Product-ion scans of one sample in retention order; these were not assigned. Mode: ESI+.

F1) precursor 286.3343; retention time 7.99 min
big peaks, > 20 % at m/z 284.2944, 284.1974, 256.7288, 243.2281, 220.9351, 214.2200, 201.0596, 126.0979, 123.1127, 98.0172.

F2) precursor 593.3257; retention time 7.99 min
big peaks, > 20 % at m/z 578.2552, 575.2614, 564.2788, 554.3865, 551.2469, 550.2560, 548.2756, 547.2266, 521.2214, 277.1771.

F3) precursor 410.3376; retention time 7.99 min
big peaks, > 20 % at m/z 387.1683, 355.1649, 332.0679, 295.1558, 272.9564, 270.1071, 254.0800, 252.1521, 140.0323, 137.0602.

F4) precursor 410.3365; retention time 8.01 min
big peaks, > 20 % at m/z 407.2743, 406.3272, 402.1666, 381.3195, 373.6882, 354.2429, 343.1290, 294.9062, 282.1181, 240.0818.

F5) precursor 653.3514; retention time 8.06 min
big peaks, > 20 % at m/z 651.4323, 651.3103, 651.2753, 620.2916, 619.2840, 580.2581, 579.2555, 460.2266, 458.2263, 338.2445.

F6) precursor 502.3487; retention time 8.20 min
big peaks, > 20 % at m/z 499.4148, 460.2013, 431.8772, 334.8112, 332.9207, 320.8659, 267.1494, 233.1437, 226.9487, 161.0958.

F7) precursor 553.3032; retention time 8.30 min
big peaks, > 20 % at m/z 550.2690, 478.2199, 430.8433, 430.2322, 428.2411, 420.1911, 411.8726, 399.0917, 299.1898, 279.1945.

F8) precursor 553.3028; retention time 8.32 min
big peaks, > 20 % at m/z 543.2822, 509.9942, 494.4105, 420.2452, 419.1836, 332.7309, 242.1826, 235.1263, 229.1230, 153.0945.

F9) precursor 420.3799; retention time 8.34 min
big peaks, > 20 % at m/z 402.3396, 291.2082, 290.2077, 279.2143, 278.2112, 264.1897, 250.2136, 249.2049, 220.1676, 219.1708.

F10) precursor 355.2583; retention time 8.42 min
big peaks, > 20 % at m/z 339.1866, 307.3040, 293.1046, 288.9171, 272.9890, 251.2364, 238.9393, 220.9598, 220.9352, 217.0816.

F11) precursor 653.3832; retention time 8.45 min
big peaks, > 20 % at m/z 339.2867.
mid-size peaks, 5–20 % at m/z 653.3837, 651.3165, 650.3060, 625.2869, 622.2761, 621.2639, 578.2878, 340.2926, 338.2399.

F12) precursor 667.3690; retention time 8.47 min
big peaks, > 20 % at m/z 355.2770, 354.2726, 339.2859.
mid-size peaks, 5–20 % at m/z 634.3189, 633.3059, 623.2814, 621.2601, 593.2899, 583.2325, 338.2529.

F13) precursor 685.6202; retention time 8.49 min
big peaks, > 20 % at m/z 355.2765, 354.2767.
mid-size peaks, 5–20 % at m/z 683.4164, 587.2753, 557.2571, 461.8669, 458.1925, 413.2511, 366.3244, 206.8964.

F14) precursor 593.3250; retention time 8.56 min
big peaks, > 20 % at m/z 565.2700, 561.2794, 534.2547, 533.2544, 505.2255.
mid-size peaks, 5–20 % at m/z 547.2653, 547.2370, 519.2308, 461.2347, 448.2212.

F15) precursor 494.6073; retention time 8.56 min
big peaks, > 20 % at m/z 437.6809, 329.9752, 274.8563, 270.3216, 226.9478, 223.7786, 220.9348, 213.0897, 166.0551, 153.0848.

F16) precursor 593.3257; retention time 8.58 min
big peaks, > 20 % at m/z 534.2582, 533.2549, 461.2333, 460.2274.
mid-size peaks, 5–20 % at m/z 562.2924, 561.2964, 560.2685, 448.2090, 447.2137, 158.9600.

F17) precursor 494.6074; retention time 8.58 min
big peaks, > 20 % at m/z 463.3133, 451.2170, 403.1646, 388.1571, 331.2704, 238.0144, 226.9508, 222.9429, 186.0502, 176.9978.

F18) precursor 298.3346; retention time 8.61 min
big peaks, > 20 % at m/z 258.2887, 229.2314, 228.2297.
mid-size peaks, 5–20 % at m/z 258.2451, 257.2452, 239.2316, 238.0849, 233.9978, 214.9175, 184.0849.

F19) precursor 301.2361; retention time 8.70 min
big peaks, > 20 % at m/z 299.3109, 275.2578, 258.3125, 258.2523, 240.2392, 216.2031, 162.9078, 146.9172, 138.1338, 109.1014.

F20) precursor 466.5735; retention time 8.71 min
big peaks, > 20 % at m/z 464.3732, 429.1314, 388.0397, 355.2323, 349.8340, 295.1889, 294.2300, 242.2903, 202.0171, 162.0607.

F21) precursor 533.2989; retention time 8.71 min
big peaks, > 20 % at m/z 516.2449, 515.2407, 500.2229, 295.1899.
mid-size peaks, 5–20 % at m/z 507.2755, 501.5466, 501.2250, 487.2498, 485.2093, 472.4983.

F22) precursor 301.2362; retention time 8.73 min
big peaks, > 20 % at m/z 299.1134, 282.1479, 258.2491, 257.2469, 240.2384, 219.8430, 202.1923, 125.0964, 83.9887, 71.8994.

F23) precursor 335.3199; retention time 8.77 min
big peaks, > 20 % at m/z 333.2981, 333.1631, 331.2133, 317.2860, 303.2437, 301.2714, 294.2298, 220.9299, 210.1255, 171.1696.

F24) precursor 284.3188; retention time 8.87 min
big peaks, > 20 % at m/z 282.2777, 282.2155, 277.7773.
mid-size peaks, 5–20 % at m/z 228.9700, 228.0076, 177.0034, 165.0647, 156.9447, 139.1094, 102.0913.

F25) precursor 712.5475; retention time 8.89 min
big peaks, > 20 % at m/z 683.3958, 674.3492, 641.8670, 445.2901, 444.2892, 443.2894, 426.3290, 310.8408, 305.1871, 216.9264.

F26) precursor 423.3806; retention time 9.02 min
big peaks, > 20 % at m/z 421.2374, 407.4068, 389.3380, 357.1587, 341.1868, 331.2214, 288.9210, 220.9458, 216.9263, 175.1575.

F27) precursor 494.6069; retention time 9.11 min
big peaks, > 20 % at m/z 436.4540, 432.8905, 429.1067, 288.9230, 270.3137, 242.2815, 226.9503, 184.0662, 163.1136, 158.9613.

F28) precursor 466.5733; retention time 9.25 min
big peaks, > 20 % at m/z 453.4821, 451.2433, 437.3197, 434.6773, 396.8222, 254.2135, 242.2917, 216.2561, 212.1993, 195.1397.

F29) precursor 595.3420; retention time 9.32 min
big peaks, > 20 % at m/z 578.2815, 577.2741, 566.2870, 553.2443, 551.2889, 523.3112, 521.2500, 503.2520, 476.2149, 294.2883.

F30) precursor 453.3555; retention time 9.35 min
big peaks, > 20 % at m/z 450.7529, 386.1613, 385.2417, 372.1785, 317.9074, 284.1440, 250.9247, 226.9541, 220.9335, 166.0826.

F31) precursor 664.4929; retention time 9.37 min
big peaks, > 20 % at m/z 662.4956, 662.4438, 661.3117, 621.3248, 531.8611, 430.9128, 353.2815, 300.0956, 289.1161, 261.1411.

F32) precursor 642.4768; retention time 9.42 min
big peaks, > 20 % at m/z 640.9404, 640.4562, 611.9346, 611.4360, 595.1909, 454.3380, 346.2002, 277.1749, 220.9393, 144.0757.

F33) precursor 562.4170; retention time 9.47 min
big peaks, > 20 % at m/z 560.3970, 559.3787, 430.9208, 420.2718, 409.9815, 392.2396, 288.9152, 250.1389, 158.9637, 118.0764.

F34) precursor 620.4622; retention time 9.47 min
big peaks, > 20 % at m/z 618.9076, 618.4258, 617.9377, 603.2225, 575.2350, 549.1425, 450.1397, 294.9439, 279.1940, 205.1373.

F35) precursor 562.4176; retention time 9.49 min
big peaks, > 20 % at m/z 559.3895, 548.4097, 430.9141, 428.4441, 424.8982, 392.2416, 362.9264, 356.9076, 288.9252, 226.9524.

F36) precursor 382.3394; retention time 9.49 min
big peaks, > 20 % at m/z 380.2487, 380.1633, 366.3762, 343.1293, 289.2517, 278.8297, 104.9519.

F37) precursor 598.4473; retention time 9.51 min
big peaks, > 20 % at m/z 595.9152, 583.0453, 569.6038, 402.2789, 353.9119, 309.2820, 288.9166, 243.9297, 226.9505, 177.1119.

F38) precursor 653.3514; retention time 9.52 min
big peaks, > 20 % at m/z 651.2870, 620.9117, 575.2571, 566.2830, 521.3002, 503.2460, 466.2245, 465.2319, 421.2408, 226.9510.

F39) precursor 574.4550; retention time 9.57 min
big peaks, > 20 % at m/z 561.3046, 439.7611, 417.7535, 380.8033, 306.8983, 301.1839, 231.1277, 226.9475, 135.0018, 108.0482.

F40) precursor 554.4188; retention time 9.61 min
big peaks, > 20 % at m/z 552.3959, 543.3972, 518.8361, 513.3259, 473.3987, 426.3211, 420.8909, 401.2961, 232.1292, 226.9512.

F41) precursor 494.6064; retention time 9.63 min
big peaks, > 20 % at m/z 492.5442, 492.3614, 451.0280, 373.6505, 367.8386, 356.9151, 281.2304, 242.2853, 226.9506, 171.1728.

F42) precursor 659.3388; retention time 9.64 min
big peaks, > 20 % at m/z 656.5247, 641.2687, 628.2567, 627.2543, 609.2555, 601.2706, 600.2686, 586.2355, 581.2483, 510.2566.

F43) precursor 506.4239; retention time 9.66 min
big peaks, > 20 % at m/z 425.3808, 424.3785.
mid-size peaks, 5–20 % at m/z 426.3861.

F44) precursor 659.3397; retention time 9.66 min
big peaks, > 20 % at m/z 657.4153, 628.2574, 627.2599, 603.2786, 600.2741, 599.2675, 483.2167, 350.1587, 288.9222, 170.9725.

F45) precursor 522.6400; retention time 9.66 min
big peaks, > 20 % at m/z 504.8061, 501.7484, 424.3816, 301.1794, 298.3545, 253.1521, 188.1060, 184.8874, 182.8942, 144.0735.

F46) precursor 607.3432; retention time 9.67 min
big peaks, > 20 % at m/z 575.2531, 549.2717, 548.2727, 547.2718, 460.2225.
mid-size peaks, 5–20 % at m/z 605.4320, 462.2332, 461.2398, 459.2145, 447.2138.

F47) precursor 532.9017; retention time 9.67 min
big peaks, > 20 % at m/z 531.3871, 530.3990, 496.3123, 484.3979, 477.8344, 424.3829, 396.1649, 395.2348, 362.9248, 140.1433.

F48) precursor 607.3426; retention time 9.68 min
big peaks, > 20 % at m/z 548.2740, 547.2688, 461.2333, 460.2246.
mid-size peaks, 5–20 % at m/z 579.2935, 578.2504, 519.2401, 492.2528, 473.2403, 431.1844.

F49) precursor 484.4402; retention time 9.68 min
big peaks, > 20 % at m/z 453.3785, 452.3730, 425.3800, 424.3772, 420.3490, 393.3543, 392.3507.
mid-size peaks, 5–20 % at m/z 454.3780, 421.3519, 162.1122.

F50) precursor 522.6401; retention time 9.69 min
big peaks, > 20 % at m/z 520.5754, 518.8366, 426.3919, 424.3747, 424.2822, 408.4324, 392.3521, 296.2991, 270.3127, 166.0930.

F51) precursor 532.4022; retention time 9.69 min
big peaks, > 20 % at m/z 530.3787, 524.0299, 521.8749, 484.4068, 452.3703, 425.3853, 392.3512, 347.1713, 277.1444, 233.1895.

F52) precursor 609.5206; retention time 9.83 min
big peaks, > 20 % at m/z 607.2900, 547.2715, 472.8969, 446.2023.
mid-size peaks, 5–20 % at m/z 538.6697, 329.2352, 284.2950, 252.8733, 252.1239, 123.1151.

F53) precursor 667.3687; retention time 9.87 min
big peaks, > 20 % at m/z 649.2946, 575.2783, 567.2935, 566.2831, 549.2801, 522.3024, 503.2466, 465.2245, 422.2425, 226.9473.

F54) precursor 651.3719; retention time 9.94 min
big peaks, > 20 % at m/z 649.4542, 634.3077, 633.3068, 605.2726, 587.2652, 579.2962, 560.2739, 559.2678, 422.2441, 158.9620.

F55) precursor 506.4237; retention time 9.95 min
big peaks, > 20 % at m/z 425.3806, 424.3777.
mid-size peaks, 5–20 % at m/z 504.8144, 504.5223, 504.3362, 424.4677, 254.9977, 238.8998, 234.2876, 210.1146.

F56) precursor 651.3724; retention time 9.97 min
big peaks, > 20 % at m/z 633.3028, 587.2648, 560.2699, 559.2680.
mid-size peaks, 5–20 % at m/z 634.3104, 588.2645, 549.2834, 531.2285, 473.2313, 407.2262.

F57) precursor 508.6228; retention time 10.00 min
big peaks, > 20 % at m/z 506.3794, 426.3820, 425.3784, 424.3774, 374.8820, 306.9035.
mid-size peaks, 5–20 % at m/z 506.3264, 440.1702, 401.8000, 169.1145.

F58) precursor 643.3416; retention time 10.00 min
big peaks, > 20 % at m/z 640.9404, 599.1929, 576.1663, 540.2546, 538.7341, 507.1326, 437.1447, 226.9515, 198.0158, 158.9702.

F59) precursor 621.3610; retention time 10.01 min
big peaks, > 20 % at m/z 562.2891, 561.2863, 461.2334.
mid-size peaks, 5–20 % at m/z 594.2781, 593.2763, 563.2907, 533.2575, 462.2351, 460.2263, 459.2170.

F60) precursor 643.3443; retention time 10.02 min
big peaks, > 20 % at m/z 641.4420, 640.9384, 540.2424, 539.2404, 419.3293, 382.7087, 353.2145, 306.9456, 225.0130, 158.9880.

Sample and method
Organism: Cyanobacteria
Instrument: maXis
Preparation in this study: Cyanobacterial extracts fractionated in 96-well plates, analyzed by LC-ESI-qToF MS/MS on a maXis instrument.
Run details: method: LC-ESI-qToF MS/MS, maXis
Dataset: Cyanobacteria
MassIVE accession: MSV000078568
